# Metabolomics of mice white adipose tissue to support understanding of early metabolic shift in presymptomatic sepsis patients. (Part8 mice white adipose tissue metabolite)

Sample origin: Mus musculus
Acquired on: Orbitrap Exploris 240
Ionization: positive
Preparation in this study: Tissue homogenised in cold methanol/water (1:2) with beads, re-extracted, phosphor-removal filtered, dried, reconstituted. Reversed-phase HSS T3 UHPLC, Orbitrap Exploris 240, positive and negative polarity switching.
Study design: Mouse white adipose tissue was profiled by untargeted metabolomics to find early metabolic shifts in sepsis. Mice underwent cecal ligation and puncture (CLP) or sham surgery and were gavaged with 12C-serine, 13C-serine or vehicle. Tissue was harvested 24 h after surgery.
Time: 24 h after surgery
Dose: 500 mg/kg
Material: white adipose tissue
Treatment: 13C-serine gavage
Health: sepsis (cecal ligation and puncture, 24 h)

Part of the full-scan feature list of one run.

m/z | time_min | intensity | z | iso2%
262.165 | 6.65 | 3.0e5 | - | -
358.244 | 6.65 | 1.4e5 | - | -
236.072 | 6.65 | 7.5e4 | - | -
136.076 | 6.65 | 7.1e4 | - | -
350.254 | 6.66 | 2.0e5 | - | -
680.575 | 6.67 | 6.2e5 | 1 | -
681.378 | 6.67 | 4.0e5 | - | -
864.198 | 6.67 | 2.2e5 | 2 | -
757.180 | 6.67 | 2.1e5 | - | -
864.447 | 6.67 | 1.9e5 | - | -
757.432 | 6.67 | 1.5e5 | - | -
160.133 | 6.67 | 1.4e5 | - | -
142.123 | 6.67 | 1.2e5 | - | -
215.093 | 6.67 | 9.9e4 | - | -
213.160 | 6.67 | 9.7e4 | - | -
244.154 | 6.67 | 7.4e4 | - | -
757.681 | 6.67 | 6.9e4 | - | -
534.312 | 6.68 | 4.5e5 | - | -
829.210 | 6.68 | 4.2e5 | - | -
828.960 | 6.68 | 4.1e5 | - | -
856.463 | 6.68 | 3.1e5 | - | -
198.160 | 6.68 | 3.1e5 | - | -
856.212 | 6.68 | 2.7e5 | 2 | -
828.708 | 6.68 | 2.4e5 | - | -
663.570 | 6.68 | 2.0e5 | - | -
663.369 | 6.68 | 2.0e5 | - | -
829.461 | 6.68 | 1.8e5 | - | -
253.116 | 6.68 | 1.6e5 | - | -
724.966 | 6.68 | 1.6e5 | 2 | -
207.057 | 6.68 | 1.5e5 | - | -
728.921 | 6.68 | 1.4e5 | - | -
583.138 | 6.68 | 1.4e5 | - | -
186.112 | 6.68 | 1.4e5 | - | -
781.926 | 6.68 | 9.1e4 | - | -
728.419 | 6.68 | 8.4e4 | - | -
645.962 | 6.68 | 7.1e4 | - | -
144.102 | 6.68 | 6.5e4 | - | -
168.919 | 6.68 | 6.3e4 | - | -
630.359 | 6.69 | 5.6e5 | 2 | -
245.186 | 6.69 | 3.6e5 | - | -
